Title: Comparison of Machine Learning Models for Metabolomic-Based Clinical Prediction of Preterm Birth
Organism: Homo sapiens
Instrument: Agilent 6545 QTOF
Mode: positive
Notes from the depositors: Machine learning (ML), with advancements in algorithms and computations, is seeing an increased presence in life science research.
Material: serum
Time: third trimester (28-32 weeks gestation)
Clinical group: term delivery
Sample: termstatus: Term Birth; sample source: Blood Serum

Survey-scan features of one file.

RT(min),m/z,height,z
4.76,279.096,1.0e3,-
4.76,289.161,6.6e2,-
4.76,752.959,6.5e2,2
4.76,800.466,4.9e2,-
4.76,808.993,4.5e2,-
4.76,168.138,1.8e3,-
4.76,592.345,1.3e3,1
4.76,791.457,6.3e2,-
4.76,253.141,6.2e2,-
4.76,735.922,5.5e2,-
4.76,333.186,4.9e2,-
4.76,772.444,4.8e2,-
4.77,405.759,1.6e3,-
4.77,414.235,1.3e3,1
4.77,265.104,8.2e2,-
4.77,427.741,7.2e2,-
4.77,810.506,7.1e2,1
4.77,726.415,7.0e2,-
4.77,424.732,6.2e2,-
4.77,288.159,5.1e2,-
4.78,329.156,1.1e3,-
4.78,218.115,8.8e2,-
4.78,830.978,1.1e3,-
4.78,239.089,1.0e3,-
4.78,406.260,9.1e2,-
4.78,835.496,7.3e2,-
4.78,495.276,5.9e2,-
4.78,682.103,5.8e2,-
4.79,126.091,2.6e3,-
4.79,638.383,6.0e2,-
4.79,281.097,5.6e2,-
4.79,917.029,5.5e2,-
4.80,251.175,2.0e3,1
4.80,839.481,1.4e3,2
4.80,886.010,9.9e2,2
4.80,416.750,8.8e2,2
4.80,838.480,8.0e2,2
4.80,682.357,5.7e2,-
4.80,539.667,5.3e2,3
4.80,502.644,4.4e2,-
4.80,894.513,6.8e2,2
4.80,790.953,6.3e2,-
4.80,808.489,6.0e2,-
4.80,846.988,4.5e2,-
4.81,391.192,1.1e3,-
4.81,642.871,7.0e2,1
4.81,781.950,5.9e2,-
4.81,666.270,4.6e2,2
4.81,139.075,2.6e3,-
4.81,211.143,1.2e3,-
4.81,864.407,5.2e2,-
4.82,685.103,5.2e2,-
4.82,432.245,5.0e2,-
4.82,165.089,2.3e3,-
4.82,895.517,1.1e3,2
4.82,837.484,6.2e2,2
4.82,576.351,5.6e2,1
4.83,580.345,1.4e3,1
4.83,260.139,9.5e2,-
4.83,894.013,6.9e2,-
4.83,595.346,5.4e2,-
4.83,429.267,5.2e2,-
4.83,272.185,2.5e3,1
4.83,475.324,1.1e3,-
4.83,191.068,9.1e2,-
4.83,242.211,4.7e2,-
4.84,613.339,2.9e3,1
4.84,902.524,6.1e2,-
4.84,180.045,6.0e2,-
4.84,109.101,5.9e2,-
4.84,749.446,5.8e2,-
4.84,973.063,4.9e2,-
4.84,788.466,2.2e3,1
4.84,958.575,1.8e3,-
4.84,318.165,1.7e3,2
4.84,950.549,1.1e3,2
4.84,698.406,7.8e2,2
4.84,483.776,6.4e2,-
4.84,123.081,4.9e2,-
4.84,613.712,4.4e2,-
4.85,297.180,3.0e3,1
4.85,941.544,1.3e3,2
4.85,455.262,1.0e3,-
4.85,359.166,1.0e3,-
4.85,753.938,6.2e2,2
4.85,576.689,4.7e2,-
4.86,538.809,1.3e3,-
4.86,949.548,7.4e2,-
4.86,461.293,1.4e3,2
4.86,483.275,1.3e3,-
4.86,691.413,8.3e2,1
4.86,212.125,8.1e2,-
4.86,201.112,4.5e2,-
4.87,997.580,9.7e2,2
4.87,942.547,9.0e2,-
4.87,225.073,8.0e2,-
4.87,517.328,7.5e2,-
4.87,950.046,6.4e2,-
4.87,613.376,6.0e2,-
4.87,98.044,4.6e2,-
4.88,229.105,2.7e3,1
4.88,472.284,1.1e3,2
4.88,528.319,7.1e2,-
4.88,281.186,4.8e2,-
4.88,847.509,2.1e3,-
4.88,172.133,1.2e3,-
4.88,372.225,1.1e3,1
4.88,317.156,1.1e3,-
4.88,901.524,5.7e2,2
4.88,958.056,5.4e2,-
4.88,809.973,5.4e2,2
4.88,480.266,5.3e2,-
4.88,124.533,5.0e2,-
4.88,535.801,5.0e2,-
4.88,943.049,4.8e2,-
4.89,997.078,6.9e2,1
4.89,946.562,6.4e2,-
4.89,288.158,6.0e2,-
4.89,650.734,5.7e2,3
4.89,956.558,5.0e2,-
4.89,352.164,3.0e3,1
4.89,181.083,1.4e3,-
4.89,140.107,1.2e3,-
4.89,315.134,1.1e3,-
4.89,162.089,6.3e2,-
4.90,153.055,2.8e3,-
4.90,225.110,1.5e3,-
4.90,253.104,1.2e3,-
4.90,543.314,5.3e2,-
4.90,949.053,5.1e2,-
4.90,601.351,4.3e2,-
4.91,594.344,1.7e3,2
4.91,703.413,1.3e3,1
4.91,516.827,1.2e3,-
4.91,583.351,8.0e2,1
4.91,182.088,6.5e2,-
4.91,893.018,4.9e2,-
4.91,998.585,4.9e2,-
4.91,638.885,6.7e2,-
4.91,481.276,5.2e2,-
4.91,61.508,4.5e2,-
4.92,233.079,2.1e3,-
4.92,899.533,1.4e3,1
4.92,239.125,1.0e3,-
4.92,865.006,5.2e2,-
4.92,955.558,5.1e2,-
4.92,254.138,4.5e2,-
4.92,483.289,1.2e3,-
4.92,527.818,9.3e2,-
4.92,809.474,8.0e2,-
4.92,844.491,6.6e2,-
4.92,227.125,5.2e2,-
4.92,687.416,5.1e2,3
4.92,724.443,5.0e2,3
4.93,221.078,1.3e3,-
4.93,539.314,9.8e2,-
4.93,591.336,4.6e2,2
4.93,199.094,3.1e3,-
4.93,340.178,1.7e3,2
4.93,572.360,1.2e3,2
4.93,657.369,1.1e3,1
4.93,636.371,7.9e2,-
4.93,199.131,7.6e2,-
4.93,628.394,7.3e2,-
4.93,865.507,6.6e2,2
4.93,948.552,5.9e2,-
4.93,921.041,5.5e2,2
4.93,131.001,5.3e2,-
4.94,705.413,1.6e3,-
4.94,650.879,5.3e2,2
4.94,329.185,5.0e2,-
4.95,383.196,1.5e3,1
4.95,178.086,8.9e2,-
4.95,132.080,6.8e2,-
4.95,435.219,6.0e2,-
4.95,860.514,5.9e2,-
4.96,191.068,3.1e3,-
4.96,329.156,1.5e3,-
4.96,159.092,6.2e2,-
4.96,583.853,5.8e2,-
4.96,761.801,4.8e2,3
4.96,345.187,4.5e2,-
4.96,205.096,2.3e3,-
4.96,490.321,1.7e3,1
4.96,649.877,1.4e3,2
4.96,288.033,8.9e2,-
4.96,109.064,7.3e2,-
4.96,920.541,6.6e2,-
4.96,798.479,4.6e2,-
4.97,802.480,8.2e2,-
4.97,238.143,6.7e2,-
4.97,183.101,6.0e2,-
4.97,169.085,5.1e2,-
4.97,683.426,6.9e2,-
4.97,566.330,6.3e2,-
4.97,639.386,5.9e2,2
4.98,263.125,2.3e3,-
4.98,465.266,1.9e3,-
4.98,814.482,9.4e2,-
4.98,319.174,6.2e2,-
4.98,140.094,2.1e3,-
4.98,627.894,7.8e2,1
4.98,121.088,5.0e2,-
4.98,824.482,4.8e2,-
4.99,712.418,5.6e2,1
4.99,165.089,1.7e3,-
4.99,815.485,5.5e2,-
4.99,914.543,4.7e2,-
5.00,705.913,1.2e3,2
5.00,694.418,7.8e2,-
5.00,271.115,1.2e3,-
5.00,207.099,9.5e2,-
5.00,738.961,5.6e2,2
5.00,823.486,5.5e2,-
5.00,323.122,5.4e2,-
5.00,805.484,5.1e2,2
5.00,976.073,4.9e2,2
5.01,817.483,9.5e2,-
5.01,175.073,8.1e2,-
5.01,179.065,7.0e2,-
5.01,683.928,5.1e2,-
5.01,656.885,4.9e2,-
5.02,221.114,1.6e3,-
5.02,760.945,1.4e3,2
5.02,372.225,1.0e3,-
5.02,196.094,8.8e2,-
5.02,750.453,5.6e2,-
5.02,712.920,4.4e2,-
5.03,109.101,2.5e3,-
5.03,362.190,1.4e3,2
5.03,105.033,1.1e3,-
5.03,138.530,6.6e2,-
5.03,747.440,6.6e2,1
5.03,297.130,4.4e2,-
5.03,816.481,1.7e3,2
5.03,927.548,1.5e3,-
5.03,219.062,9.9e2,-
5.03,701.394,6.3e2,-
5.03,823.988,6.2e2,-
5.03,767.953,4.8e2,2
5.03,804.478,4.5e2,-
5.04,111.080,1.5e3,-
5.04,925.548,7.1e2,-
5.04,361.182,1.1e3,-
5.04,235.094,9.5e2,-
5.04,873.517,5.6e2,-
5.05,872.013,1.4e3,2
5.05,153.091,8.5e2,-
5.05,803.480,5.3e2,-
5.05,114.091,1.3e3,-
5.05,257.099,1.1e3,-
5.05,215.127,1.0e3,-
5.05,926.551,5.0e2,-
5.05,929.050,4.5e2,-
5.06,984.583,5.5e2,-
5.06,880.019,4.4e2,2
5.07,247.093,2.6e3,-
5.07,873.015,8.1e2,-
5.07,861.518,5.4e2,-
5.07,971.575,4.8e2,-
5.07,89.008,4.4e2,-
5.07,253.140,4.8e2,-
5.08,199.094,3.0e3,-
5.08,983.583,1.4e3,-
5.08,149.552,4.8e2,-
5.08,534.346,5.3e2,-
5.08,188.070,5.1e2,-
5.09,249.109,8.2e2,-
5.09,244.107,5.4e2,-
5.09,983.081,1.2e3,1
5.09,233.114,4.5e2,-
5.10,177.088,1.4e3,-
5.10,251.185,3.1e3,1
5.10,335.137,1.7e3,1
5.10,124.557,1.3e3,-
5.10,509.292,1.1e3,-
5.10,267.994,5.1e2,-
5.11,928.049,1.4e3,2
5.11,232.985,1.3e3,-
5.11,384.203,8.5e2,2
5.11,935.550,5.2e2,-
5.11,745.419,5.0e2,-
5.11,212.059,4.6e2,-
5.12,145.070,1.4e3,-
5.12,199.131,1.2e3,-
5.12,189.089,1.1e3,-
5.12,913.546,5.0e2,-
5.12,879.020,4.8e2,2
5.12,990.087,4.7e2,-
5.13,678.424,4.4e2,-
5.13,207.063,2.0e3,1
5.13,287.146,1.1e3,-
5.13,934.553,5.3e2,2
5.14,990.588,5.9e2,-
5.14,483.293,9.4e2,-
5.15,594.361,9.2e2,1
5.16,109.101,2.0e3,-
5.16,300.216,9.8e2,-
5.17,251.088,1.1e3,-
5.17,235.094,4.7e2,-
5.17,969.572,4.7e2,1
5.18,269.099,2.1e3,-
5.18,583.329,1.2e3,1
5.19,608.376,5.7e2,-
5.19,430.300,4.5e2,-
5.20,150.091,7.9e2,-
5.20,240.121,7.4e2,-
5.20,553.318,5.9e2,-
5.20,406.215,8.9e2,-
5.20,245.138,6.6e2,-
5.20,164.104,5.8e2,-
5.20,131.085,5.0e2,-
5.21,267.156,1.1e3,-
5.21,405.208,9.8e2,-
5.21,210.065,2.4e3,-
5.21,222.148,4.4e2,-
5.22,212.062,6.3e2,-
5.22,210.110,5.7e2,-
5.23,135.044,1.1e3,-
5.23,271.115,2.6e3,-
5.23,207.099,2.3e3,-
5.24,251.125,2.8e3,-
5.24,317.192,2.2e3,-
5.24,263.125,6.0e2,-
5.24,128.026,4.6e2,-
5.24,269.136,1.9e3,-
5.24,257.136,4.6e2,-
5.24,194.118,4.6e2,-
5.24,996.589,4.5e2,-
5.25,207.159,1.3e3,-
5.25,205.083,1.1e3,-
5.25,217.106,4.5e2,-
5.26,291.111,1.6e3,-
5.26,123.057,9.0e2,-
5.26,283.114,8.1e2,-
5.26,316.172,6.8e2,-
5.26,299.182,5.9e2,-
5.26,312.144,5.2e2,-
5.26,252.128,4.5e2,-
5.27,428.229,7.5e2,-
5.27,243.120,5.8e2,-
5.27,670.993,4.7e2,3
5.28,222.110,6.3e2,-
5.29,186.149,5.8e2,-
5.29,297.130,5.5e2,-
5.29,279.120,1.5e3,-
5.29,386.240,9.5e2,-
5.29,497.308,7.1e2,-
5.29,253.104,6.3e2,-
5.29,295.151,4.6e2,-
5.30,208.130,1.8e3,-
5.30,206.115,9.4e2,-
5.30,127.073,4.7e2,-
5.30,139.112,4.6e2,-
5.30,231.158,3.0e3,1
5.30,144.062,7.7e2,-
5.31,343.171,2.4e3,1
5.32,449.234,8.1e2,-
5.33,287.125,8.7e2,-
5.33,479.281,3.1e3,1
5.34,450.241,7.0e2,-
5.34,184.206,5.4e2,-
5.34,327.176,4.7e2,-
5.34,223.093,7.2e2,-
5.34,331.171,5.9e2,-
5.35,231.022,1.6e3,-
5.35,321.130,5.4e2,-
5.36,245.114,2.2e3,-
5.36,325.125,1.5e3,-
5.37,299.182,4.5e2,-
5.37,719.443,5.0e2,-
5.38,163.073,4.9e2,-
5.39,215.065,1.0e3,-
5.40,153.091,5.7e2,-
5.40,472.255,5.4e2,-
5.40,207.099,1.1e3,-
5.40,218.211,1.1e3,-
5.41,311.145,4.4e2,-
5.41,272.185,1.3e3,-
5.41,223.130,5.3e2,-
5.42,219.099,3.0e3,1
5.42,197.117,1.1e3,-
5.42,285.130,9.5e2,-
5.42,657.698,4.6e2,2
5.43,630.741,2.6e3,2
5.43,641.732,6.7e2,2
5.44,646.710,1.1e3,2
5.45,523.307,2.0e3,-
5.45,107.070,8.7e2,-
5.45,209.114,1.0e3,-
5.45,121.557,8.8e2,-
5.45,101.043,7.3e2,-
5.45,237.109,6.1e2,-
5.45,145.017,4.5e2,-
5.46,286.200,1.3e3,-
5.46,247.085,1.3e3,-
5.47,425.300,1.8e3,1
5.47,373.182,1.0e3,-
5.47,494.268,4.9e2,-
5.47,493.260,5.4e2,-
